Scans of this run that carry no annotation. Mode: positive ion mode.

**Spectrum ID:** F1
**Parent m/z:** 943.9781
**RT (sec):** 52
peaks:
(409.000 32)
(415.806 33)
(488.340 11)
(665.872 25)
(690.023 5)
(718.813 31)
(740.809 45)
(841.285 17)
(865.806 27)
(875.796 29)
(943.989 100)
END

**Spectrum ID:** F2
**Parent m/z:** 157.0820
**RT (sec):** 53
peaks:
(106.990 89)
(110.076 52)
(113.095 100)
(139.072 74)
END

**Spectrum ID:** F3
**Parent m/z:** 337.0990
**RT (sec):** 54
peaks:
(129.025 69)
(201.114 69)
(224.128 100)
(244.991 55)
(254.252 53)
(294.919 53)
(295.979 49)
(304.866 49)
(311.051 59)
(335.186 69)
END

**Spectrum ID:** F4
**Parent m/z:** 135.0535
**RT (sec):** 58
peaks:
(106.991 24)
(113.962 27)
(115.975 27)
(116.963 25)
(120.946 27)
(135.052 100)
END

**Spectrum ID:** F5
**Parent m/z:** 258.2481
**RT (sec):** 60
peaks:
(105.034 54)
(145.107 59)
(165.093 61)
(198.043 80)
(199.177 79)
(200.057 79)
(203.969 100)
(205.772 66)
(206.115 38)
(215.208 48)
(239.145 57)
(240.137 36)
(243.135 50)
(256.032 88)
END

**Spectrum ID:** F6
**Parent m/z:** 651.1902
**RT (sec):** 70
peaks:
(280.951 37)
(307.160 48)
(308.172 45)
(315.059 42)
(337.100 100)
(338.095 46)
(347.025 19)
(365.111 41)
(374.045 26)
(388.035 34)
(388.098 55)
(421.941 35)
(480.063 38)
(545.034 53)
(546.773 17)
(559.510 35)
(561.154 37)
(609.440 48)
END

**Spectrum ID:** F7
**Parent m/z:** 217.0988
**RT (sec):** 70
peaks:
(103.889 10)
(130.003 63)
(137.059 100)
(138.132 98)
(144.078 84)
(180.940 82)
(215.039 82)
(215.083 74)
END

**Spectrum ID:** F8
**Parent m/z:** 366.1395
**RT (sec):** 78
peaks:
(225.157 19)
(228.043 9)
(243.107 21)
(280.108 16)
(290.092 20)
(334.228 11)
(339.965 13)
(366.136 100)
END

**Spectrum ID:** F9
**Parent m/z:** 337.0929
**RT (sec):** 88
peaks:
(116.042 81)
(124.093 67)
(142.086 78)
(172.985 67)
(189.045 66)
(201.238 55)
(205.099 69)
(209.999 45)
(228.013 31)
(243.036 78)
(249.740 43)
(268.956 76)
(273.117 66)
(275.160 88)
(280.158 55)
(295.196 47)
(300.969 88)
(308.030 69)
(313.211 55)
(315.094 78)
(321.782 100)
(326.922 91)
(334.250 34)
(335.146 47)
(335.186 81)
END

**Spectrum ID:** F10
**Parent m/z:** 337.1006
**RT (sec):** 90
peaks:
(131.873 7)
(191.813 11)
(201.193 11)
(209.026 9)
(219.053 14)
(221.979 8)
(245.072 12)
(252.778 11)
(279.136 6)
(279.193 10)
(282.886 12)
(286.958 6)
(297.028 8)
(298.000 12)
(303.741 7)
(321.282 13)
(326.274 9)
(334.872 11)
(334.963 10)
(335.120 9)
(335.200 12)
(335.226 4)
(337.104 100)
END

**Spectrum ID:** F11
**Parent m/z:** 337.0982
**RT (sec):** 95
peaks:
(200.939 93)
(211.215 100)
(215.910 52)
(223.096 64)
(225.083 83)
(253.741 86)
(313.147 81)
(335.085 79)
(335.182 69)
(335.218 52)
END

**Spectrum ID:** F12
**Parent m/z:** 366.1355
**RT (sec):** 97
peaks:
(80.889 21)
(81.105 13)
(124.168 13)
(153.971 25)
(175.064 23)
(188.061 23)
(211.071 24)
(251.095 21)
(254.068 20)
(256.208 18)
(263.225 20)
(277.025 21)
(282.860 23)
(285.699 7)
(287.930 9)
(315.370 32)
(317.037 7)
(349.146 18)
(351.258 21)
(351.862 3)
(362.996 28)
(366.137 100)
END

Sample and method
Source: Homo sapiens
Instrument: maXis
Sample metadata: clinical group: healthy; extract: ethanol-water (1:1); material: skin swab; method: electrospray ionization (positive), C18 reverse phase, maXis Impact
Project: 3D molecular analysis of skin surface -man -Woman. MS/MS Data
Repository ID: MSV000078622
